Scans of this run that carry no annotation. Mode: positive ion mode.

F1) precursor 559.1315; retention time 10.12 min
121.0278=0.035,
207.0368=0.022,
207.0666=0.023,
208.0300=0.027,
209.0285=0.036,
214.0620=0.022,
223.0662=0.029,
224.0659=0.071,
225.0395=0.041,
225.0606=0.040,
234.1233=0.022,
269.0005=0.029,
281.0859=0.025,
283.0410=0.020,
287.0031=0.029,
301.0552=0.027,
313.1530=0.026,
373.0991=0.047,
382.2139=0.036,
556.3113=0.032,
557.3188=0.047,
559.1304=1.000

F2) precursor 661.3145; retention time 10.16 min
181.0889=0.195,
182.0933=0.041,
195.1032=0.035,
196.1141=0.151,
197.1148=0.038,
259.0972=0.050,
260.0969=0.038,
265.0864=0.073,
306.1473=0.311,
307.1504=0.051,
313.1462=0.048,
351.1587=0.223,
375.2495=0.389,
376.2552=0.118,
403.1882=0.034,
417.2080=0.052,
419.2196=0.563,
420.2224=0.137,
658.4075=0.725,
659.3057=0.034,
659.4105=0.432,
661.3137=1.000

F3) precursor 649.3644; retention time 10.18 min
105.0335=0.326,
106.0367=0.042,
254.1189=1.000,
255.1221=0.194,
396.2563=0.048,
649.3655=0.045

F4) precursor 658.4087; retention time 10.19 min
168.0801=0.030,
181.0876=0.078,
182.0947=0.029,
196.1124=0.173,
214.1250=0.127,
224.1069=0.047,
233.0825=0.027,
259.0963=0.041,
266.1528=0.034,
284.1632=0.100,
285.1733=0.035,
302.1793=0.076,
306.1505=0.172,
307.1519=0.055,
313.1410=0.035,
375.2503=0.305,
376.2521=0.107,
403.1913=0.039,
405.2432=0.050,
427.2337=0.029,
428.2269=0.032,
658.4097=1.000

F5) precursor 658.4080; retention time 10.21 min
161.1296=0.047,
180.0794=0.054,
181.0883=0.131,
189.0569=0.048,
194.0956=0.057,
196.1102=0.177,
197.1137=0.049,
203.1837=0.050,
214.1233=0.173,
224.1100=0.047,
245.0784=0.045,
259.1010=0.068,
266.1535=0.046,
284.1687=0.088,
302.1756=0.115,
306.1478=0.278,
307.1516=0.115,
375.2517=0.254,
376.2601=0.075,
403.1925=0.067,
500.1697=0.053,
658.4097=1.000

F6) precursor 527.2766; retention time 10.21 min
119.0841=0.017,
133.1020=0.015,
161.1317=0.081,
162.1323=0.013,
189.0559=0.038,
229.0840=0.019,
231.1010=0.017,
250.1591=0.019,
265.0837=0.024,
267.0995=0.025,
365.1375=0.154,
366.1364=0.032,
373.2341=0.026,
391.2488=0.063,
392.2537=0.023,
425.2097=0.248,
426.2112=0.074,
508.2423=0.015,
525.2263=0.017,
525.2880=0.019,
525.3604=0.039,
527.2771=1.000

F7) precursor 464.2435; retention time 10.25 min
97.1028=0.046,
109.0992=0.046,
123.1187=0.033,
139.0779=0.048,
140.0791=0.035,
165.0887=0.041,
270.0750=0.065,
296.0915=0.051,
299.0790=0.099,
300.0846=0.042,
302.1031=0.049,
314.1023=0.427,
315.1050=0.077,
325.1004=0.041,
328.1198=0.037,
340.1193=0.159,
341.3029=0.051,
382.1678=0.049,
443.3504=0.041,
446.3751=0.044,
461.3717=0.033,
464.2437=1.000

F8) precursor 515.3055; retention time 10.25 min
220.1099=0.100,
234.1282=0.136,
235.1352=0.134,
236.1392=0.050,
250.1596=1.000,
251.1622=0.208,
252.1725=0.062,
259.0972=0.139,
266.1544=0.045,
515.3062=0.073

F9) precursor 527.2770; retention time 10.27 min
111.1207=0.074,
161.1316=0.096,
203.0704=0.100,
219.1044=0.075,
245.0822=0.073,
250.1242=0.090,
250.1573=0.121,
252.1685=0.081,
259.0939=0.112,
288.1710=0.073,
356.2479=0.377,
356.7494=0.113,
365.1431=0.122,
389.2300=0.101,
391.2079=0.071,
391.2450=0.116,
425.2067=0.211,
426.2178=0.107,
524.3923=0.087,
525.2687=0.073,
525.3531=0.292,
527.2789=1.000

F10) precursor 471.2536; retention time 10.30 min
203.0345=0.208,
217.0533=0.059,
229.0488=0.058,
245.0811=0.043,
257.0808=0.124,
259.0967=0.306,
271.0973=0.110,
285.1137=0.047,
313.1440=1.000,
314.1474=0.185,
315.1519=0.050,
415.1918=0.223,
416.1964=0.065,
469.3280=0.045,
471.2543=0.485

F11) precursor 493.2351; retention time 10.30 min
121.0286=0.023,
159.1093=0.028,
166.0500=0.022,
175.0387=0.050,
181.0918=0.045,
186.9478=0.025,
201.0500=0.023,
228.0711=0.028,
234.1308=0.021,
243.1031=0.409,
244.1098=0.031,
250.1601=0.068,
252.1733=0.035,
291.1028=0.023,
299.0804=0.028,
315.1564=0.027,
335.1262=0.527,
336.1310=0.096,
378.2841=0.043,
379.2886=0.040,
490.2990=0.030,
493.2351=1.000

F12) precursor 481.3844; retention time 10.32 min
97.0999=0.023,
121.1070=0.024,
137.0583=0.032,
149.1004=0.019,
151.0768=0.022,
153.0787=0.021,
235.1266=0.018,
250.1580=0.036,
251.0697=0.079,
252.0727=0.089,
269.0850=0.029,
270.0853=0.022,
274.0778=0.032,
279.0557=0.029,
308.1713=0.021,
323.2256=0.020,
333.1726=0.019,
350.1415=0.026,
362.2590=0.018,
446.3765=0.032,
479.3491=0.118,
481.3809=1.000

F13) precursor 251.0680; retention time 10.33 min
132.0529=0.150,
137.0610=0.244,
148.8408=0.167,
149.1293=0.142,
163.0739=0.216,
168.9539=0.146,
180.0826=0.138,
181.0859=0.354,
182.0897=0.142,
192.0782=0.256,
194.0939=0.150,
196.1133=0.301,
204.0788=0.155,
205.0894=0.321,
209.0743=0.220,
220.1135=0.647,
221.1164=0.309,
226.9729=0.203,
231.2695=0.159,
234.1268=1.000,
235.1413=0.179,
251.0662=0.777

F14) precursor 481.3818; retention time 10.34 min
79.9986=0.154,
119.0938=0.188,
131.0879=0.188,
184.1142=0.177,
189.0603=0.205,
237.1450=0.242,
240.1414=0.171,
250.1610=0.222,
251.0654=0.921,
251.1005=0.164,
252.0713=0.294,
287.1360=0.164,
302.2045=0.157,
304.1330=0.181,
350.2173=0.157,
412.1697=0.167,
429.3588=0.154,
460.7668=0.157,
476.7867=0.184,
478.3271=0.232,
479.2445=0.171,
479.3468=1.000

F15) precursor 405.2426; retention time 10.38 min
211.0752=0.033,
212.0807=0.023,
213.0523=0.024,
227.0703=0.078,
243.1020=0.490,
244.1051=0.078,
373.2185=0.029,
403.1956=0.051,
405.2431=1.000

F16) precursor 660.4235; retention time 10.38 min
161.1326=0.082,
198.1266=0.103,
214.1256=0.080,
226.1219=0.136,
257.0842=0.091,
259.0953=0.334,
281.0809=0.088,
308.1607=0.209,
313.1439=0.211,
351.1538=0.166,
375.2513=0.685,
376.2537=0.182,
381.2110=0.079,
403.1880=0.786,
404.1948=0.199,
405.2437=0.156,
419.2205=0.096,
657.2734=0.402,
657.3763=0.115,
658.2735=0.236,
658.4050=0.202,
660.4223=1.000

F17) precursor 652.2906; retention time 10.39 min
250.1598=0.072,
252.1760=0.125,
257.0819=0.078,
271.0970=0.076,
272.0920=0.364,
273.0944=0.091,
283.0965=0.059,
297.1127=0.055,
313.1444=0.314,
325.1459=0.112,
327.1562=0.066,
338.1369=0.365,
353.2126=0.109,
381.2053=1.000,
382.2097=0.284,
427.2259=0.073,
578.2180=0.112,
579.2185=0.071,
584.2236=0.090,
585.2361=0.068,
587.1660=0.058,
652.2887=0.718

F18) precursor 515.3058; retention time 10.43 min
194.0983=0.041,
204.1036=0.050,
205.0890=0.042,
220.1118=0.152,
234.1270=0.298,
235.1351=0.253,
236.1381=0.043,
250.1602=1.000,
251.1617=0.309,
252.1667=0.062,
259.0953=0.159,
268.1702=0.075,
471.2515=0.102,
472.2528=0.062,
515.3079=0.100

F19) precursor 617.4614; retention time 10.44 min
121.0271=0.020,
196.1137=0.018,
245.0782=0.035,
250.1586=0.019,
257.0820=0.032,
267.0591=0.022,
271.0970=0.020,
283.0920=0.025,
302.1055=0.022,
313.1418=0.043,
325.1449=0.055,
339.1550=0.023,
354.2157=0.018,
381.2053=0.221,
382.2060=0.043,
383.2127=0.017,
491.3762=0.019,
614.2509=0.036,
614.3124=0.057,
615.3168=0.042,
615.3594=0.020,
617.4606=1.000

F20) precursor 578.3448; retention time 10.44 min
105.0708=0.156,
210.0955=0.109,
214.1244=0.233,
245.0801=0.300,
248.1467=0.110,
256.0967=0.164,
266.1557=0.230,
284.1633=0.181,
302.1746=0.123,
349.1414=1.000,
350.1411=0.143,
381.2074=0.115,
382.2069=0.179,
403.1909=0.225,
418.2318=0.192,
458.2712=0.330,
465.7032=0.112,
476.2784=0.535,
489.2888=0.164,
533.2473=0.126,
575.4348=0.184,
578.3455=0.297

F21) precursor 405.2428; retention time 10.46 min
95.0798=0.123,
133.0976=0.096,
161.1337=0.116,
187.0412=0.093,
189.0546=0.239,
213.0563=0.108,
227.0730=0.098,
243.1008=0.317,
251.1618=0.136,
255.8459=0.091,
256.1105=0.103,
269.1188=0.096,
334.1232=0.305,
335.1259=0.582,
336.1267=0.191,
373.2226=0.116,
376.6586=0.111,
385.3229=0.106,
402.6705=0.091,
403.1876=1.000,
403.3632=0.118,
405.2440=0.824

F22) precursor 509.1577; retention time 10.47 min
151.1142=0.053,
179.1352=0.046,
184.1124=0.053,
198.1281=0.068,
217.0837=0.064,
220.1139=0.044,
234.1261=0.065,
235.1419=0.047,
240.1521=0.048,
251.0678=0.305,
252.0720=0.143,
256.1721=0.047,
265.0829=0.052,
281.0806=1.000,
282.0842=0.120,
283.0833=0.091,
350.0216=0.044,
438.2001=0.045,
506.2909=0.063,
507.1823=0.089,
507.2971=0.056,
507.3707=0.057

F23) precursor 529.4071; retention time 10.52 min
145.1032=0.018,
161.1341=0.017,
199.1465=0.016,
219.1065=0.019,
235.1352=0.049,
250.1624=0.115,
251.1646=0.022,
257.0816=0.043,
259.0917=0.022,
271.0983=0.019,
282.1468=0.018,
313.1443=0.094,
314.1424=0.019,
325.1523=0.017,
338.1429=0.022,
390.2401=0.027,
393.2664=0.067,
394.2665=0.021,
526.2930=0.015,
527.3587=0.021,
527.3978=0.021,
529.4082=1.000

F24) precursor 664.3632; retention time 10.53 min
196.1113=0.068,
203.0734=0.054,
241.0900=0.053,
245.0825=0.072,
257.0804=0.098,
271.0955=0.062,
283.0988=0.064,
313.1435=0.291,
314.1515=0.061,
325.1442=0.176,
339.1618=0.057,
353.2137=0.065,
381.2065=1.000,
382.2106=0.255,
564.3120=0.100,
646.3571=0.112,
647.3552=0.096,
661.2662=0.067,
661.3111=0.110,
661.4563=0.069,
662.3242=0.074,
664.3624=0.333

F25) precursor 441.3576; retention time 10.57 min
81.0707=0.011,
121.1002=0.020,
133.1030=0.025,
135.1176=0.019,
157.1000=0.013,
161.1315=0.024,
163.1512=0.014,
165.0891=0.046,
175.1515=0.013,
189.1624=0.013,
203.1807=0.032,
213.1277=0.015,
237.1386=0.011,
253.1096=0.011,
259.2413=0.014,
334.1234=0.016,
421.3426=0.011,
425.3316=0.012,
425.3787=0.012,
439.1952=0.019,
439.2525=0.157,
441.3548=1.000

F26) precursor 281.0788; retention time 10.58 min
83.0845=0.120,
85.1032=0.093,
93.0691=0.076,
99.1135=0.093,
111.0802=0.076,
134.0953=0.090,
138.1312=0.064,
142.1183=0.079,
180.0725=0.111,
181.0849=0.108,
181.1654=0.099,
183.1198=0.102,
189.0525=0.070,
226.2164=0.105,
233.1171=0.055,
238.1310=0.108,
239.1352=0.120,
241.8667=0.079,
247.2465=0.073,
263.2018=0.064,
281.0813=1.000

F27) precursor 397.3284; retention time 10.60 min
83.0864=0.012,
113.0319=0.014,
123.1181=0.012,
145.0694=0.015,
159.1193=0.010,
161.0766=0.013,
178.1226=0.011,
181.0782=0.012,
185.1368=0.015,
199.0984=0.011,
206.1360=0.017,
237.1093=0.013,
292.7539=0.014,
297.0680=0.011,
331.0495=0.013,
361.6887=0.012,
374.2017=0.012,
395.1816=0.023,
395.1964=0.025,
395.2687=0.017,
395.3250=0.047,
397.3295=1.000

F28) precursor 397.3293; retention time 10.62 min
127.0753=0.038,
159.1150=0.034,
161.1302=0.061,
166.0459=0.030,
175.1101=0.035,
187.1601=0.040,
213.0815=0.031,
226.7481=0.031,
227.1309=0.031,
231.0725=0.036,
251.1958=0.031,
253.1032=0.035,
331.0467=0.031,
341.1643=0.053,
349.2410=0.072,
364.2016=0.035,
366.0189=0.033,
377.3241=0.062,
393.1647=0.031,
395.2029=0.055,
395.3929=0.031,
397.3292=1.000

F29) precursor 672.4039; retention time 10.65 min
159.1169=0.073,
346.2158=0.086,
347.2196=0.055,
374.2503=0.054,
430.3109=1.000,
431.3160=0.312,
432.3130=0.046,
672.4025=0.152

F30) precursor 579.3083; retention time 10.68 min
121.0268=0.008,
203.0725=0.007,
265.0839=0.136,
266.0861=0.029,
337.2133=0.009,
338.2172=0.007,
349.1441=0.021,
381.2180=0.006,
576.3466=0.008,
577.2804=0.018,
577.4016=0.008,
577.5229=0.006,
579.3087=1.000

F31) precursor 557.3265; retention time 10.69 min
177.0554=0.163,
189.0556=0.298,
251.1067=0.215,
255.1016=0.263,
267.1030=0.278,
277.0876=0.173,
279.1032=0.792,
297.2199=0.250,
305.1171=0.323,
308.1322=0.242,
317.1174=0.500,
319.1328=0.175,
321.1128=0.315,
333.1123=0.198,
381.2083=0.410,
397.2037=0.143,
521.3069=0.291,
522.3076=0.187,
539.3182=1.000,
540.3207=0.477,
555.2998=0.232,
557.3267=0.554

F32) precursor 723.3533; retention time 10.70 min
121.0281=0.073,
161.1361=0.052,
196.1119=0.077,
217.0505=0.041,
259.0887=0.087,
301.1072=0.043,
301.1478=0.045,
313.1456=0.059,
324.1248=0.046,
325.1447=0.151,
339.1757=0.047,
343.1520=0.071,
381.2071=1.000,
382.2097=0.168,
405.2929=0.057,
463.3517=0.221,
464.3550=0.059,
677.4652=0.050,
720.3099=0.049,
721.4623=0.109

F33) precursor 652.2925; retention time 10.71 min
213.0520=0.069,
257.0658=0.096,
272.0894=0.150,
273.0795=0.070,
327.1566=0.187,
338.1359=0.240,
339.1452=0.109,
381.2087=0.098,
391.1918=0.108,
407.2223=0.077,
408.2311=0.074,
422.2459=0.077,
449.2435=0.068,
465.2258=0.137,
475.2149=0.072,
575.2661=0.183,
578.2840=0.110,
607.3303=0.094,
649.2987=0.262,
649.4805=0.130,
650.3029=0.108,
652.2914=1.000

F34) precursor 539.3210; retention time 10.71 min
121.0290=0.966,
181.0864=0.115,
189.0913=0.173,
196.1153=0.105,
250.1580=0.273,
252.1756=0.458,
253.1776=0.111,
272.0566=0.182,
279.1042=0.319,
281.0805=1.000,
282.0829=0.144,
297.2184=0.165,
299.0904=0.120,
300.0948=0.139,
313.1496=0.112,
335.1257=0.175,
337.1122=0.231,
338.1068=0.115,
466.7921=0.107,
495.2499=0.368,
496.2533=0.101,
539.3133=0.301

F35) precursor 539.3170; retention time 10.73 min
121.0288=0.781,
122.0301=0.149,
140.9912=0.074,
168.0847=0.100,
189.0902=0.267,
252.1715=0.087,
272.0576=0.105,
279.1014=0.107,
281.0800=1.000,
282.0842=0.163,
283.9860=0.103,
299.0882=0.087,
300.0981=0.077,
311.2902=0.134,
313.1469=0.103,
333.1169=0.077,
335.1259=0.243,
337.1014=0.152,
495.2478=0.682,
496.2559=0.250,
497.2589=0.094,
537.3809=0.072

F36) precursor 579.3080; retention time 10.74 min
265.0838=0.139,
266.0863=0.026,
337.2127=0.014,
349.1445=0.011,
461.2342=0.007,
561.2837=0.019,
562.2897=0.009,
577.2873=0.014,
579.3080=1.000

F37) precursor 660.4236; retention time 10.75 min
101.0725=0.061,
104.1077=0.092,
168.0815=0.093,
181.0876=0.204,
196.1132=0.277,
210.1288=0.065,
236.1413=0.069,
257.0821=0.085,
306.1484=0.532,
307.1526=0.117,
313.1477=0.124,
334.1132=0.082,
338.1023=0.101,
339.1619=0.068,
377.2695=0.424,
403.1796=0.108,
403.2083=0.074,
405.2963=0.110,
615.2796=0.063,
657.3126=0.107,
658.2977=0.062,
660.4255=1.000

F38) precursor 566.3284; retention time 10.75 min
217.0522=0.099,
226.0867=0.130,
229.0847=0.089,
231.0646=0.078,
239.0714=0.052,
243.0625=0.056,
254.1910=0.085,
255.0665=0.046,
257.0815=0.278,
258.0839=0.089,
266.1571=0.040,
271.0938=0.071,
299.1369=0.045,
313.1435=1.000,
314.1464=0.320,
398.1394=0.045,
426.1710=0.040,
454.2048=0.157,
455.2043=0.099,
510.2628=0.333,
511.2646=0.095,
563.3002=0.043

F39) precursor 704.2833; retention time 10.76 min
109.1033=0.025,
111.0784=0.044,
159.0417=0.026,
227.0688=0.037,
259.0945=0.039,
271.0909=0.031,
313.1426=0.060,
324.0846=0.174,
325.0874=0.070,
326.1725=0.030,
368.1537=0.048,
375.2491=0.043,
381.2185=0.027,
390.1395=0.074,
403.1881=0.333,
404.1907=0.068,
443.3129=0.061,
575.5129=0.108,
576.4963=0.046,
647.3569=0.036,
702.4014=0.066,
704.2828=1.000

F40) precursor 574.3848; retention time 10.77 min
81.0709=0.080,
121.0284=0.236,
161.1318=0.142,
166.0489=0.283,
167.0537=0.105,
265.0793=0.190,
271.0985=0.072,
279.1028=0.083,
325.1409=0.076,
345.2424=0.291,
349.1425=0.460,
350.1443=0.072,
381.2088=0.286,
396.2538=1.000,
397.2565=0.255,
412.2416=0.079,
540.3323=0.092,
557.3228=0.151,
558.3251=0.084,
571.3045=0.075,
572.3402=0.142,
574.3934=0.238

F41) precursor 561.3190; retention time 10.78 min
121.0283=0.107,
121.1032=0.050,
133.1020=0.051,
163.1548=0.055,
181.0900=0.105,
196.1126=0.158,
229.0826=0.057,
237.1494=0.049,
240.1359=0.094,
252.1748=0.322,
253.1764=0.073,
259.1004=0.052,
271.0938=0.063,
325.1407=0.113,
327.1512=0.051,
339.1593=0.073,
353.2077=0.058,
381.2074=0.466,
382.2116=0.233,
541.3885=0.079,
559.3395=0.053,
561.3182=1.000

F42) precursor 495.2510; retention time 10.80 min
335.1248=0.432,
336.1297=0.110,
337.1311=0.022,
495.2512=1.000

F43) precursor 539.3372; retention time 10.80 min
121.0281=1.000,
122.0320=0.088,
189.0912=0.147,
281.0781=0.068,
335.1257=0.074,
495.2508=0.204,
496.2551=0.134

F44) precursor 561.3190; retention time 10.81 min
121.0282=0.130,
181.0882=0.075,
182.0946=0.074,
196.1102=0.131,
203.0381=0.069,
243.0665=0.071,
250.1591=0.101,
252.1750=0.629,
253.1807=0.105,
273.1112=0.094,
281.1686=0.083,
283.0966=0.081,
313.1468=0.097,
325.1412=0.090,
339.1588=0.159,
381.2076=1.000,
382.2138=0.177,
491.3075=0.076,
541.3898=0.080,
559.1393=0.103,
559.3439=0.149,
561.3228=0.486

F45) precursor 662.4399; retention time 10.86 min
198.1285=0.215,
199.1279=0.125,
226.1229=0.148,
240.1750=0.070,
306.1437=0.141,
308.1631=0.323,
309.1647=0.096,
313.1445=0.081,
335.1257=0.074,
377.2696=0.296,
403.1876=0.151,
498.1525=0.080,
536.5002=0.080,
537.2272=0.073,
600.2479=0.074,
659.2867=0.430,
659.3600=0.146,
659.4618=0.174,
660.2893=0.257,
660.4125=0.129,
660.4802=0.089,
662.4376=1.000

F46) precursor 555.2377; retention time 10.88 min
81.0703=0.200,
107.0505=0.535,
175.1123=0.206,
177.0547=0.222,
181.0851=0.289,
212.1099=0.246,
244.0619=0.203,
245.0861=0.745,
246.0830=0.308,
257.0826=0.357,
266.1449=0.231,
279.1027=0.259,
284.1635=0.305,
295.0991=0.222,
313.1442=0.295,
327.1658=0.255,
375.2531=0.936,
376.2601=0.271,
381.2088=1.000,
552.2781=0.458,
553.2819=0.579,
553.3824=0.360

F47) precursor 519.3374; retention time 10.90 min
119.0872=0.041,
182.0939=0.078,
196.1117=0.316,
197.1110=0.067,
250.1586=0.085,
252.1757=1.000,
253.1782=0.197,
259.0984=0.187,
268.1726=0.044,
447.2773=0.047,
463.2715=0.041,
516.3245=0.041,
517.2806=0.059,
517.3358=0.123,
517.3981=0.060

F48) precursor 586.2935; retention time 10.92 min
113.0711=0.024,
121.0326=0.015,
173.1317=0.014,
197.1314=0.017,
221.1577=0.016,
239.0758=0.032,
259.0975=0.029,
313.1442=0.026,
327.1605=0.063,
328.1648=0.029,
329.1634=0.019,
340.1218=0.014,
351.2690=0.016,
403.1887=0.318,
404.1911=0.084,
550.4168=0.017,
567.4158=0.014,
583.2729=0.017,
583.3155=0.020,
583.3577=0.022,
584.4194=0.016,
586.2928=1.000

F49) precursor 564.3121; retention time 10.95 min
175.0397=0.158,
181.0898=0.101,
183.1024=0.070,
186.0909=0.066,
196.1114=0.122,
211.0984=0.068,
226.0886=0.070,
241.0837=0.086,
244.0948=0.198,
250.1574=0.089,
252.1771=0.407,
253.1846=0.072,
283.1304=0.070,
313.1380=0.111,
325.1449=0.167,
339.1567=0.109,
381.2101=1.000,
382.2073=0.281,
383.2142=0.110,
561.3504=0.102,
561.4463=0.079,
564.3106=0.252

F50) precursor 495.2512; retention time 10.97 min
115.9662=0.025,
138.0562=0.029,
159.1170=0.033,
196.1079=0.024,
203.1557=0.028,
223.0947=0.035,
237.1182=0.024,
243.0157=0.030,
267.0937=0.056,
268.0741=0.024,
312.0950=0.024,
320.8241=0.031,
326.0522=0.024,
335.1247=0.475,
335.2628=0.039,
336.1259=0.160,
338.1315=0.026,
399.1866=0.029,
493.2504=0.051,
493.3121=0.042,
493.3816=0.034,
495.2514=1.000

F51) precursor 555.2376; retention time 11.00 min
215.0724=0.151,
243.1013=0.126,
245.0812=0.468,
250.1572=0.495,
251.0714=0.157,
251.1642=0.111,
255.0982=0.123,
257.0807=0.511,
265.0828=0.113,
271.0949=0.440,
313.1426=0.728,
314.1491=0.271,
315.1594=0.146,
375.2520=0.362,
376.2534=0.128,
381.2036=0.241,
487.1800=0.274,
488.1794=0.127,
499.1825=0.231,
500.1762=0.176,
553.3719=0.155,
555.2372=1.000

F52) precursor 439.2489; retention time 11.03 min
79.0528=0.046,
83.0846=0.038,
109.0998=0.040,
161.1326=0.044,
163.1147=0.048,
165.0011=0.040,
171.1184=0.039,
189.1269=0.041,
204.1824=0.039,
217.1205=0.045,
219.1770=0.038,
251.0605=0.046,
255.0740=0.044,
281.2513=0.053,
293.1379=0.044,
325.0589=0.043,
325.1603=0.045,
395.6522=0.048,
419.3299=0.037,
437.2817=0.047,
437.3305=0.064,
439.2517=1.000

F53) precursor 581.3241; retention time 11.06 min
350.1426=0.043,
381.2076=0.079,
403.1896=1.000,
404.1908=0.288,
579.3148=0.123,
581.3248=0.607

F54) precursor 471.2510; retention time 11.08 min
123.0408=0.011,
161.1329=0.008,
175.0421=0.013,
203.0340=0.010,
215.0666=0.012,
229.0827=0.009,
243.0660=0.010,
245.0838=0.008,
247.0965=0.009,
257.0785=0.075,
259.0948=0.025,
271.0947=0.024,
273.1126=0.010,
313.1435=0.182,
314.1466=0.010,
326.1572=0.008,
335.1218=0.021,
363.1660=0.013,
419.2227=0.020,
469.2390=0.011,
469.4308=0.023,
471.2523=1.000

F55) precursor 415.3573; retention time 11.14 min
109.0626=0.130,
121.0326=0.110,
137.1332=0.121,
157.1011=0.191,
183.0844=0.179,
197.1338=0.165,
201.1653=0.113,
243.0640=0.575,
244.0680=0.217,
258.0887=0.110,
297.1119=0.168,
299.1350=0.121,
314.0795=0.107,
317.9833=0.107,
330.2059=0.145,
389.0424=0.104,
389.1652=0.145,
396.2900=0.379,
398.3512=0.162,
413.3457=0.240,
413.3730=0.188,
415.3596=1.000

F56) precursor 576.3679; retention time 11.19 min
203.0331=0.078,
223.1100=0.094,
251.1100=0.060,
265.0847=1.000,
279.1023=0.326,
305.1180=0.184,
317.1160=0.210,
319.1312=0.074,
321.1089=0.112,
328.1917=0.108,
333.1128=0.138,
339.2299=0.066,
349.1386=0.102,
357.1500=0.079,
381.2072=0.101,
523.3164=0.112,
524.3347=0.076,
541.3336=0.797,
542.3327=0.333,
559.3388=0.092,
560.3399=0.071,
574.3813=0.105

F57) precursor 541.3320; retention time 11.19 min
121.0286=1.000,
122.0332=0.061,
189.0907=0.056,
267.1027=0.044,
272.0520=0.046,
279.1028=0.058,
281.0786=0.359,
299.0905=0.068,
321.1158=0.057,
333.1096=0.042,
497.2695=0.172,
498.2714=0.158,
539.2789=0.047,
539.3188=0.069,
541.3357=0.130

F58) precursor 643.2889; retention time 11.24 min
95.0824=0.045,
168.1029=0.069,
171.1374=0.126,
181.0878=0.043,
187.0397=0.033,
198.1275=0.086,
258.0723=0.034,
259.0935=0.036,
260.0994=0.043,
265.0826=0.039,
267.0592=0.032,
291.1617=0.248,
292.1640=0.032,
313.1442=0.271,
314.1458=0.038,
589.2838=0.051,
599.2667=0.063,
600.2680=0.033,
640.2986=0.060,
641.4308=0.042,
641.5392=0.073,
643.2847=1.000

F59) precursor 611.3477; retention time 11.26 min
95.0838=0.061,
121.0285=0.323,
136.0602=0.096,
184.1148=0.064,
257.0776=0.098,
262.1040=0.065,
313.1446=0.189,
349.1417=0.127,
350.1405=0.065,
381.2152=0.065,
405.1786=0.085,
425.1896=0.096,
439.2033=0.180,
457.2123=0.183,
525.2740=0.278,
526.2709=0.174,
593.2508=0.059,
593.3358=1.000,
594.3472=0.544,
595.3531=0.118,
608.2930=0.079,
611.3466=0.454

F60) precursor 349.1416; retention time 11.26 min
144.0998=0.029,
151.0740=0.051,
177.0803=0.024,
179.1414=0.064,
181.0831=0.109,
190.0530=0.061,
210.9960=0.031,
212.8853=0.021,
217.1875=0.043,
237.1492=0.066,
245.0406=0.048,
250.0334=0.029,
259.0948=0.021,
263.1259=0.043,
305.9915=0.042,
329.2437=0.053,
335.1498=0.047,
346.3224=0.029,
347.1532=0.043,
347.3102=0.064,
349.1434=1.000

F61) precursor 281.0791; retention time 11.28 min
84.0900=0.208,
86.0583=0.102,
95.0871=0.106,
127.1159=0.140,
141.0764=0.083,
154.0255=0.147,
156.1398=0.121,
165.1626=0.094,
170.1565=0.143,
181.1203=0.117,
193.0829=0.117,
209.0747=0.117,
213.0568=0.113,
219.2238=0.125,
223.0980=0.106,
239.2390=0.102,
245.2245=0.125,
251.1625=0.106,
262.1340=0.109,
264.2697=0.102,
279.1209=0.306,
281.0794=1.000

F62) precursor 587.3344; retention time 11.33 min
81.0706=0.054,
109.0989=0.046,
159.1160=0.048,
203.1421=0.040,
213.1264=0.040,
231.0988=0.036,
271.0988=0.061,
285.1053=0.036,
285.2233=0.035,
307.2258=0.052,
323.1624=0.082,
327.1600=0.195,
335.2617=0.066,
336.2363=0.059,
340.1156=0.035,
349.1352=0.041,
367.1586=0.058,
403.1895=0.035,
585.2850=0.047,
585.3214=0.046,
585.4528=0.182,
587.3375=1.000

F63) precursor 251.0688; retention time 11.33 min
139.9904=0.115,
144.0889=0.098,
178.0749=0.106,
192.0800=0.157,
194.0972=0.123,
195.0660=0.315,
195.1028=0.174,
196.1098=0.051,
204.0766=0.268,
205.0869=0.115,
206.0969=0.157,
208.1144=0.136,
209.1156=0.128,
217.0944=0.145,
220.0685=0.170,
220.1134=1.000,
222.1373=0.136,
234.0354=0.132,
234.1270=0.770,
235.1327=0.170,
248.1462=0.077

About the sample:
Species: Citrus sinensis
Acquired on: maXis 4G
Preparation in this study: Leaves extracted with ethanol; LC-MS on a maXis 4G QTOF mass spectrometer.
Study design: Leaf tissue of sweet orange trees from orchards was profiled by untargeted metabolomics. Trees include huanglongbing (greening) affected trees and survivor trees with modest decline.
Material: leaf
Method: maXis 4G LC-MS
Extract: ethanol
Dataset: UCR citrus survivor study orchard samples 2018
